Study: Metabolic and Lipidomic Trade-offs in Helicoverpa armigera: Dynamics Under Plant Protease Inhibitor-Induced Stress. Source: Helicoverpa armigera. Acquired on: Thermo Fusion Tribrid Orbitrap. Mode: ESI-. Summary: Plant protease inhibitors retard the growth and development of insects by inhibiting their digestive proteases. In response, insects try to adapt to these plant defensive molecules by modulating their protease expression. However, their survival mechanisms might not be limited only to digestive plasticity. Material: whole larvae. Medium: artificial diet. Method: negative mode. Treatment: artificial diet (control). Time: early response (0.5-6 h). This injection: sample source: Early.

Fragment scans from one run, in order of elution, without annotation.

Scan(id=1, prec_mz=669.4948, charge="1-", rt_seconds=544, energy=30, masses=[566.9951,308.8319,424.1151,346.7506,384.6523], heights=[999,905,832,830,808])

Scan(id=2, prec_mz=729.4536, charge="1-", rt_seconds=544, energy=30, masses=[311.2222,233.1155,281.2483,112.9853,333.2041,593.4793,431.3522,615.4622,349.2349,216.7822,419.3966,174.9540,326.7912,98.9883], heights=[999,810,692,691,307,305,296,238,185,179,146,141,138,129])

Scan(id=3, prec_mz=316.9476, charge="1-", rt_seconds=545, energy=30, masses=[112.9853], heights=[999])

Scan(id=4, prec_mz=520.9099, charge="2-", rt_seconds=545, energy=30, masses=[112.9854,248.9603,180.9728,316.9481,173.4914], heights=[999,558,381,93,37])

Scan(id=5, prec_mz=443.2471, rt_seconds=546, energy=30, masses=[359.1534,102.9566,427.2156,112.9853,170.9440,238.9312], heights=[999,571,483,151,61,41])

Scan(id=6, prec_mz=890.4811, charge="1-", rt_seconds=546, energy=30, masses=[686.5187,100.9731,663.5222,79.8976,157.1147,205.0690,359.0699], heights=[999,97,95,90,87,85,81])

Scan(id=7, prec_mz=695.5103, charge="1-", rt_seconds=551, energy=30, masses=[483.0128,483.0579,440.1872,406.4131,613.3961,88.0561,102.9953], heights=[999,986,906,900,894,842,831])

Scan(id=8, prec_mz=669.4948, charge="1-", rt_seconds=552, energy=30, masses=[409.4179,227.0838,569.5891,130.1259,194.1676,543.3349,118.1238], heights=[999,756,751,738,716,668,647])

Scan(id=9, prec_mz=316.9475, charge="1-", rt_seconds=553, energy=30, masses=[112.9853], heights=[999])

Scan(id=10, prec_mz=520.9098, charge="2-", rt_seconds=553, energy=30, masses=[112.9854,248.9603,180.9728,316.9482,173.4863], heights=[999,566,348,72,50])

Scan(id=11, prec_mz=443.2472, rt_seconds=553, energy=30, masses=[102.9566,359.1533,427.2156,112.9854,170.9441,238.9316,225.0311,420.2874,338.2544,209.1541], heights=[999,975,395,241,75,48,38,36,35,32])

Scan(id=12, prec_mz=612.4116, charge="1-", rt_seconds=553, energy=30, masses=[280.9942,82.9798,328.2781,344.7641], heights=[999,959,893,877])

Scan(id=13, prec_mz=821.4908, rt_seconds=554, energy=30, masses=[685.5158,148.8304,516.3845,313.8337,253.0045,145.8654,145.0612], heights=[999,357,89,80,75,74,73])

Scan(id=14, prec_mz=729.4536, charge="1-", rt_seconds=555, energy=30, masses=[661.5159,311.2222,112.9855,279.2333,281.2481,233.1161,615.4644,333.2055,593.4830,511.5931,193.1211,193.1954,188.8701,361.9497,353.9745,431.8362], heights=[999,620,400,251,247,198,177,174,138,115,108,104,102,98,97,96])

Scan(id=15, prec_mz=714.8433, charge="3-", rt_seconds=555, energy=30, masses=[306.9184,238.9315,173.4846,248.9600,374.9072,316.9476,102.9564,173.4940,112.9854,1913.5938,86.8269,93.4483,77.1508,831.3110,258.1694,910.9066,78.5267,134.4558,213.5874,209.9033,75.3625,284.1595], heights=[999,960,523,342,231,163,157,147,134,114,105,104,104,104,103,102,97,97,97,96,96,95])

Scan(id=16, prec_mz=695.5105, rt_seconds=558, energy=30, masses=[281.2487,311.2223,462.3292,92.1146,312.2198,250.2550,407.1312], heights=[999,639,602,556,518,500,489])

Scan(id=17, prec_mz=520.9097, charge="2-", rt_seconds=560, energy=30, masses=[112.9854,248.9603,180.9728,173.4872,316.9481], heights=[999,592,350,114,66])

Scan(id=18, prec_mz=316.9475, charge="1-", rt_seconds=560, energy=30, masses=[112.9853], heights=[999])

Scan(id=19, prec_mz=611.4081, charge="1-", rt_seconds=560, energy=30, masses=[451.8820,323.3964,327.2168,279.2334,378.2625,441.4766], heights=[999,987,967,887,839,834])

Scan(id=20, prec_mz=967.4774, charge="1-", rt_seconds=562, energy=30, masses=[831.5048,255.2328,277.2175,241.0122,223.0011,566.5667,340.9139,391.2257,800.8387,268.1223,193.9278], heights=[999,337,307,258,201,145,140,135,135,116,108])

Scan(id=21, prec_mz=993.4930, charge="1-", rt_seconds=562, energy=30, masses=[857.5163,279.2332,241.0113,415.2254,577.2791,633.7514,115.9726,108.8649,233.9545,87.1238,95.9918], heights=[999,744,398,355,184,143,128,128,116,114,110])

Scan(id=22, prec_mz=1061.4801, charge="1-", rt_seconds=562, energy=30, masses=[857.5178,330.9800,1016.2504,279.2328,336.6527,241.0120,646.7900,880.2678,262.9938,479.2891,508.6811,128.9137,406.1320,174.9562], heights=[999,262,201,200,198,190,176,168,166,165,160,150,150,145])

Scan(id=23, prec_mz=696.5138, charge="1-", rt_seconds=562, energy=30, masses=[281.2481,294.7773,480.3721,536.6950,501.2513,229.2603,96.9500], heights=[999,833,791,762,732,718,656])

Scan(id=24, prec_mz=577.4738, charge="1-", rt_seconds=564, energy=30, masses=[280.2362,279.2330,296.2311,281.2393,295.2271,297.2346,297.2446,577.4790,314.2426,313.2397,315.2459,278.2203,196.1436,512.0056,380.7483,258.8880,195.1398,134.8188,143.1333,355.8509,128.1541], heights=[999,813,744,571,446,238,216,171,156,117,92,81,71,71,63,61,60,58,58,55,48])

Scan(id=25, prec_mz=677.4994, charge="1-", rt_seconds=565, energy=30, masses=[527.9783,525.7476,391.9866,277.2191,336.7969,84.0999,95.9564,76.0047], heights=[999,989,989,973,944,911,864,806])

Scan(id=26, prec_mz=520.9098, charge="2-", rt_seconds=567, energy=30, masses=[112.9854,248.9603,180.9728,316.9475,173.4845], heights=[999,597,350,60,37])

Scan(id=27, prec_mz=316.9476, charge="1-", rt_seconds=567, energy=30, masses=[112.9853], heights=[999])

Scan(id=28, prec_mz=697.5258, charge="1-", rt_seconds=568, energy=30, masses=[281.2488,629.4653,493.3348,278.2208,313.2381,140.0112,441.2845,277.2166,416.9181,170.1093,81.0243,153.0392,335.7197], heights=[999,386,196,187,157,139,132,122,90,88,84,84,83])

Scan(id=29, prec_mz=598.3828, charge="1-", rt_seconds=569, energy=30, masses=[195.0297,598.3832,196.0329,420.3567,151.0399,179.0343,419.3528,152.0431,405.6732,554.3907,136.0160,180.0379,580.5088,439.1407,565.8681,229.0244,234.9022,260.1420,173.2154], heights=[999,973,340,156,150,114,56,50,45,44,43,43,41,37,36,33,32,32,32])

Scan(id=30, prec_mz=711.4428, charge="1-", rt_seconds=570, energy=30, masses=[279.2329,295.2272,112.9853,597.4495,148.8287,148.8376,575.4682,148.8454,148.8208,148.8534,148.8126,148.8605,148.8681,643.4579,125.9924,146.9122,222.0859,95.0513,148.8768,186.8067,118.8721,172.9342], heights=[999,964,810,472,439,363,292,283,278,254,170,135,123,114,110,104,102,102,98,96,93,91])

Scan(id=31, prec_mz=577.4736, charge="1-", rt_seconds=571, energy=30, masses=[280.2362,279.2335,296.2309,281.2389,295.2276,297.2431,297.2350,577.4787,278.2200,314.2421,171.1022,315.2443,313.2382,277.2170,172.1058,282.2513,151.9125,303.6891,328.0199,215.2726,389.4744,454.2383], heights=[999,830,673,530,461,344,244,175,151,151,132,78,77,72,53,43,38,38,36,35,35,35])

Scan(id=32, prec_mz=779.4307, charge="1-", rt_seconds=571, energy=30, masses=[112.9854,279.2325,295.2277,126.9048,597.4500,575.4701,184.0721,409.4759,193.8021,307.3462,347.2205,335.2190,339.3238], heights=[999,859,848,807,317,262,206,206,184,181,180,176,160])

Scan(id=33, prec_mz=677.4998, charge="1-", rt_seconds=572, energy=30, masses=[134.8755,133.9142,237.1442,340.8229,150.9189], heights=[999,957,916,856,845])

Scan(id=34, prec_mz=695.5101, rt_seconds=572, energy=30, masses=[281.2487,311.2226,355.3225,112.9851,108.9489,538.7778,164.0055,210.1222,135.1040,106.8523], heights=[999,194,194,179,173,171,156,153,149,148])

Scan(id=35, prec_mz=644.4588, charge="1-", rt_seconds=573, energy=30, masses=[280.2360,279.2331,296.2308,295.2278,598.4537,576.4720,388.0524,635.5009,632.2120,425.1815,256.0793,210.8414,348.3025,279.7726,218.9226,222.1057,86.1190], heights=[999,908,815,697,490,197,146,140,135,131,131,122,118,116,115,111,109])

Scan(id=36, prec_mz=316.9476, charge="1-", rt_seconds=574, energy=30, masses=[112.9854], heights=[999])

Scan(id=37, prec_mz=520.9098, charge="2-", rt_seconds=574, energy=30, masses=[112.9854,248.9603,180.9727,173.4848,316.9484], heights=[999,568,350,80,55])

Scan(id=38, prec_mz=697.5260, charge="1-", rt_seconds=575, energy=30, masses=[281.2484,629.4656,493.3358,589.4610,657.3161,112.1322,615.2354,355.2588,440.3818,85.1183,406.0308,108.1023], heights=[999,617,314,261,261,239,237,236,231,229,227,215])

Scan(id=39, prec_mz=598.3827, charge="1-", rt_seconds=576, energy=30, masses=[195.0298,598.3824,196.0332,151.0394,420.3563,179.0344,554.3938,382.9256,205.0376,373.8387,262.7419,248.1966,217.0876,241.0839], heights=[999,761,366,159,154,145,48,43,41,41,39,37,37,36])

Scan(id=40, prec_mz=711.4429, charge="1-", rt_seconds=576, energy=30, masses=[279.2334,277.2180,112.9854,295.2278,278.2207,597.4493,253.2169,575.4667,254.2209,408.9688,408.9059,709.4798,658.1235,313.8904,79.0573,705.3545,271.0022,339.2901,658.0504,101.9727], heights=[999,872,751,739,642,618,537,486,373,212,204,185,184,176,169,168,167,166,162,138])

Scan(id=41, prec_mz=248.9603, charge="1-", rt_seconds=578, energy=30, masses=[112.9854], heights=[999])

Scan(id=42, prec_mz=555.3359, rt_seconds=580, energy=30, masses=[555.3354,339.3264,350.8431,238.7891,161.1237,383.9633,354.7879,510.7270,437.8418], heights=[999,379,103,41,40,39,39,36,36])

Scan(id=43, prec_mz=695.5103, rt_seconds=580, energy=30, masses=[84.0470,355.3207,281.2483,216.1859,406.4758,549.8242,104.0074,105.9566,84.0221,117.1268,98.9057,85.0014], heights=[999,968,963,899,880,875,807,773,771,770,756,736])

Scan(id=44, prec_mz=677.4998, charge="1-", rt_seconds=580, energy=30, masses=[152.1309,655.8929,150.8405,98.9027,390.6781,94.9531], heights=[999,975,955,872,865,854])

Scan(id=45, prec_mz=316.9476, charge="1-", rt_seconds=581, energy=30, masses=[112.9853], heights=[999])

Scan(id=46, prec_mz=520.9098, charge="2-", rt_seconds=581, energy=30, masses=[112.9854,248.9603,180.9729,173.4848,316.9477], heights=[999,616,349,111,64])

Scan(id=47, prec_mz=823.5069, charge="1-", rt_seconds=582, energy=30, masses=[687.5313,145.0615,277.2166,669.5215,278.2208,281.2484,279.2337,405.2748,127.0511], heights=[999,69,65,50,47,43,35,34,34])

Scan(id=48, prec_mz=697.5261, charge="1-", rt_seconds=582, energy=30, masses=[661.5162,281.2485,493.3357,540.6799,209.0580,421.9133,274.0861,330.7814,266.2639,134.8371], heights=[999,609,552,443,414,399,329,329,315,293])

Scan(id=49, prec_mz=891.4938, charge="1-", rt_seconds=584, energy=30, masses=[687.5311,112.9849,669.5240,127.0507,513.2556,191.9455,421.3304,336.7650,878.9085], heights=[999,72,63,38,37,36,35,32,32])

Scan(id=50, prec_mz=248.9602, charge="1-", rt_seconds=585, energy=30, masses=[112.9854], heights=[999])

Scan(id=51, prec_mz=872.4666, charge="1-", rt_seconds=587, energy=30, masses=[277.2171,279.2327,736.4918,476.2786,112.9852], heights=[999,717,215,54,31])

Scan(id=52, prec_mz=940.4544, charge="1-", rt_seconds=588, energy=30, masses=[277.2172,279.2328,736.4919,112.9854,476.2791,140.0115,474.2626], heights=[999,669,296,148,63,32,31])

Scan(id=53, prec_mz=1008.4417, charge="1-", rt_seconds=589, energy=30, masses=[277.2172,279.2328,736.4928,112.9854,804.4769,476.2798,745.8956,333.1657,764.3592,605.8344,289.8771,193.7878,248.2670,760.1753,617.6622,655.3398,82.0440], heights=[999,648,585,470,66,53,52,50,49,48,48,47,43,43,43,42,38])

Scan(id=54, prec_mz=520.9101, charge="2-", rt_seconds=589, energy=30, masses=[112.9854,173.4877,248.9604,180.9724,316.9477,452.9011,393.9744,282.2512,835.2612,107.4062,486.7888,945.8525,864.3755,757.4488,154.0644,143.9384,89.2626,590.9828,141.2965,208.7023,89.0726], heights=[999,787,635,312,94,88,85,84,80,78,78,78,77,76,74,73,72,69,69,66,65])

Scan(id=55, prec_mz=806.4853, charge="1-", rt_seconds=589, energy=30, masses=[277.2173,278.2206,280.2364,279.2329,281.2374,279.2216,738.4995,140.0113,477.2811,200.8696,557.7081,655.3939,295.9919,238.2105,96.9222], heights=[999,935,673,450,223,189,100,69,50,48,43,42,42,41,39])

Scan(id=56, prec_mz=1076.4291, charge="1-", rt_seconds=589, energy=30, masses=[736.4906,277.2170,112.9855,279.2338,148.8294,148.8365,148.8421,148.8238,148.8181,148.8479,148.8537,148.8122,822.1432,622.0367,375.3237,345.2321,831.7330,200.1901], heights=[999,860,749,635,586,388,331,299,263,249,187,181,175,170,157,148,145,140])

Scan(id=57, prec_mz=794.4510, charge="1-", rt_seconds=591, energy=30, masses=[277.2170,279.2325,736.4916,476.2779,407.2461,170.9103,213.2645,579.9062,117.0300,253.8167,186.9821,407.1748,162.0168], heights=[999,665,74,71,59,58,53,53,51,51,47,46,43])

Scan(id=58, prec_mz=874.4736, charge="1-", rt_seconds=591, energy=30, masses=[277.2172,279.2325,278.2204,280.2364,738.4991,433.8375,343.2047,130.1549,76.0938,406.0411,406.0777,663.3011,508.6743,365.9341,96.0661], heights=[999,924,807,789,604,273,250,235,231,225,222,222,213,211,200])

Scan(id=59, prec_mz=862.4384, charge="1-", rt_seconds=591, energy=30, masses=[277.2173,279.2331,736.4965,143.0096,131.0758,148.1069,147.0482,302.0394,114.9814,99.0819], heights=[999,599,295,132,121,120,116,116,116,110])

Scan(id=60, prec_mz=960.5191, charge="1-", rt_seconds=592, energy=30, masses=[112.9854,277.2173], heights=[999,31])

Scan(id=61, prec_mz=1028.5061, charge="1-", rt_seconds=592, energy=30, masses=[112.9854,180.9727,558.2614,773.9117,855.7255,542.8880,607.5326,89.0907], heights=[999,85,45,36,35,33,32,31])

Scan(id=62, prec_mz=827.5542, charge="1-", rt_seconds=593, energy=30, masses=[278.2205,280.2370,277.2171,279.2328,281.2394,279.2214,282.2421,767.5337,168.0422,557.4805,86.9927,671.9238,370.3353,430.8069,87.9982,105.9501,211.0589], heights=[999,979,821,661,625,273,137,136,64,51,48,45,45,44,43,42,40])

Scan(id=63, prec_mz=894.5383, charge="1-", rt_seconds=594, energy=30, masses=[112.9855,113.9886,405.8770,322.0130,731.8108,94.9160,79.9923], heights=[999,79,62,60,59,50,49])
